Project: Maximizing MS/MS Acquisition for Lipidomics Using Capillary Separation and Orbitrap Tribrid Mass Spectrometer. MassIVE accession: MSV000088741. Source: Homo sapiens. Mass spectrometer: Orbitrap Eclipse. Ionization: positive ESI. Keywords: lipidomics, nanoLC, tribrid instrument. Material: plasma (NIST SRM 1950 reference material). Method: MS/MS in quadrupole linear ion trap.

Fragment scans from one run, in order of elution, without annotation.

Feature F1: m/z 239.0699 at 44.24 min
ions = [(56.9851,51),(73.0910,38),(89.1111,46),(91.1020,66),(95.0430,21),(105.0930,35),(121.1250,16),(123.1081,25),(133.0500,17),(221.1610,100)]

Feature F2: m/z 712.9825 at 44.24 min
ions = [(73.9920,38),(353.6731,41),(381.6701,85),(423.9760,59),(438.8430,36),(465.6701,55),(507.8500,100),(511.9750,41),(540.0281,39),(576.0170,74)]

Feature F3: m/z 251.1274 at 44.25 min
ions = [(56.9410,14),(58.9411,100),(95.0151,14),(99.0580,22),(120.0420,9),(135.1180,5),(149.0280,23),(153.0040,6),(233.1170,14),(251.1310,47)]

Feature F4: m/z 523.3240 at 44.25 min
ions = [(57.0120,44),(81.0030,30),(82.9870,31),(85.0720,51),(94.9940,37),(104.0420,49),(109.0560,44),(123.0190,32),(184.0500,100),(463.2910,44)]

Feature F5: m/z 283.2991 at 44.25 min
ions = [(54.9621,12),(56.9551,1),(88.1230,41),(142.0350,100)]

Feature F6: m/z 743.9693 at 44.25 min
ions = [(384.7670,17),(412.7931,31),(427.9010,25),(454.7530,32),(469.8410,34),(496.8840,56),(511.8040,69),(538.8831,100),(578.8210,12),(620.9590,63)]

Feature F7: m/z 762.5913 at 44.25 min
ions = [(86.0700,5),(124.9510,2),(184.0511,100),(185.1241,25),(186.0090,6)]

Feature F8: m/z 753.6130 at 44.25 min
ions = [(86.0600,6),(184.0211,100),(185.0690,32),(186.0161,11),(398.8060,2),(477.9171,2),(481.8280,1),(550.8831,2),(570.5760,15),(571.5270,2)]

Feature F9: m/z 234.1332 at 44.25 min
ions = [(44.9621,21),(55.0030,16),(57.0130,14),(83.0440,21),(101.1090,14),(111.0870,63),(154.9920,70),(173.0690,100),(178.0310,17),(217.1190,97)]

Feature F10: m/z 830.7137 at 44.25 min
ions = [(135.1201,46),(175.1640,39),(184.1210,18),(299.1671,31),(301.2030,17),(357.3700,18),(400.3640,100),(524.5110,17),(570.5250,26),(571.5920,67)]

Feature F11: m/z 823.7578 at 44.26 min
ions = [(184.0711,83),(523.7150,22),(524.1700,20),(524.4960,41),(524.8190,19),(549.3980,64),(550.5400,100),(552.4360,32),(578.4010,55),(640.6730,43)]

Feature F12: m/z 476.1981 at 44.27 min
ions = [(88.0540,27),(141.9141,100),(202.2240,20),(225.1050,43),(226.8830,24),(228.0710,20),(300.7640,22),(301.9890,29),(372.1900,60),(384.7201,26)]

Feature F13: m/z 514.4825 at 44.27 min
ions = [(88.1060,100),(89.0560,17),(356.4330,8),(357.6771,12),(358.1260,6),(371.6610,20),(400.0460,8),(403.1120,7),(403.9311,7),(427.7410,6)]

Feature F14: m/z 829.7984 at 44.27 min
ions = [(184.0580,10),(225.2110,7),(285.1620,6),(299.1480,90),(523.5060,37),(550.3940,21),(563.4631,27),(570.5530,100),(571.1760,6),(829.8080,61)]

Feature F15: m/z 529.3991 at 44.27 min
ions = [(85.0841,6),(86.0850,5),(88.9731,3),(102.1391,81),(144.9781,3),(184.0621,100),(184.9981,3),(258.0891,5),(487.1870,3),(511.3790,18)]

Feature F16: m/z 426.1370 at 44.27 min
ions = [(56.9480,5),(101.0540,19),(184.1920,4),(228.9471,8),(270.9661,11),(355.8700,100),(356.8081,4),(369.9040,4),(383.7610,38),(409.4570,5)]

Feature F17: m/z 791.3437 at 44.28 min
ions = [(142.0101,46),(184.0710,100),(264.3000,8),(314.3750,35),(314.8410,5),(315.3590,84),(609.7150,7),(651.6450,15),(733.4190,8),(775.2590,34)]

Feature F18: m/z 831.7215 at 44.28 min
ions = [(150.9830,100),(152.0650,39),(177.0791,23),(184.0031,17),(191.1540,25),(205.0851,23),(415.3870,32),(416.3791,40),(417.3430,24),(650.6011,19)]

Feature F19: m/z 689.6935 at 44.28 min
ions = [(102.0830,26),(149.1561,25),(184.0051,100),(321.3340,17),(369.3790,16),(383.3130,48),(468.7731,24),(482.4270,15),(552.8580,31),(671.5981,21)]

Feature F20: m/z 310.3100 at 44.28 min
ions = [(56.9110,39),(58.9720,51),(68.9900,19),(71.0280,16),(83.0541,17),(95.0540,20),(101.0881,100),(123.0811,21),(250.0150,12),(265.2130,18)]

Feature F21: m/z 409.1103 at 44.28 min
ions = [(71.0761,19),(82.9881,25),(107.0710,20),(166.9631,36),(229.0710,100),(270.9751,26),(349.3411,19),(352.8580,55),(367.1611,28),(391.4501,21)]

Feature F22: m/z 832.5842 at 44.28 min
ions = [(151.0771,100),(152.0780,17),(165.0201,9),(177.0810,23),(184.0211,11),(191.0831,30),(205.1431,33),(415.3030,39),(416.4060,43),(649.6160,11)]

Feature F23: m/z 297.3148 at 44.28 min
ions = [(54.9550,24),(56.9720,27),(68.9980,18),(72.9791,21),(80.9710,22),(91.0311,22),(97.0721,15),(225.1170,32),(226.9860,100),(283.0280,16)]

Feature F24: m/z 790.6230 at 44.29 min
ions = [(97.1021,3),(124.9561,4),(142.1060,11),(164.0820,4),(184.0580,100),(185.1210,21),(186.0060,9),(490.0970,3),(607.6350,4),(731.3260,4)]

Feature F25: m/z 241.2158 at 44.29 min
ions = [(54.9760,48),(57.0610,90),(69.0061,100),(83.0290,53),(97.0200,78),(105.0270,50),(111.1271,51),(135.0601,56),(185.1360,57),(223.0251,81)]

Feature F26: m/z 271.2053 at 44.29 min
ions = [(55.0060,34),(56.9430,60),(68.9080,40),(71.0801,31),(85.0930,30),(88.0711,81),(130.1330,84),(141.9910,100),(160.9200,32),(229.1590,43)]

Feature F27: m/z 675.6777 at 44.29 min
ions = [(147.1151,10),(161.0700,10),(184.0240,7),(369.3610,100),(383.7510,8),(425.8030,6),(467.9280,9),(509.9210,7),(524.8920,7),(551.9761,10)]

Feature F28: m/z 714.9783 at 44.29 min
ions = [(355.7191,37),(383.8010,78),(425.7990,84),(467.8611,85),(482.7921,41),(509.9460,100),(513.8130,44),(541.9550,43),(578.0400,80),(605.0530,41)]

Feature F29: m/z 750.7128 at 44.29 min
ions = [(88.1170,100),(93.0711,8),(102.0831,75),(109.0020,6),(147.0650,9),(183.9451,7),(480.9011,6),(510.9230,6),(580.3410,7),(626.5260,21)]

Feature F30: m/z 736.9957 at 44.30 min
ions = [(88.1161,100),(356.8110,51),(426.7740,48),(468.8710,75),(510.8941,65),(512.0190,40),(525.8821,53),(553.0850,85),(619.8900,80),(658.7580,75)]
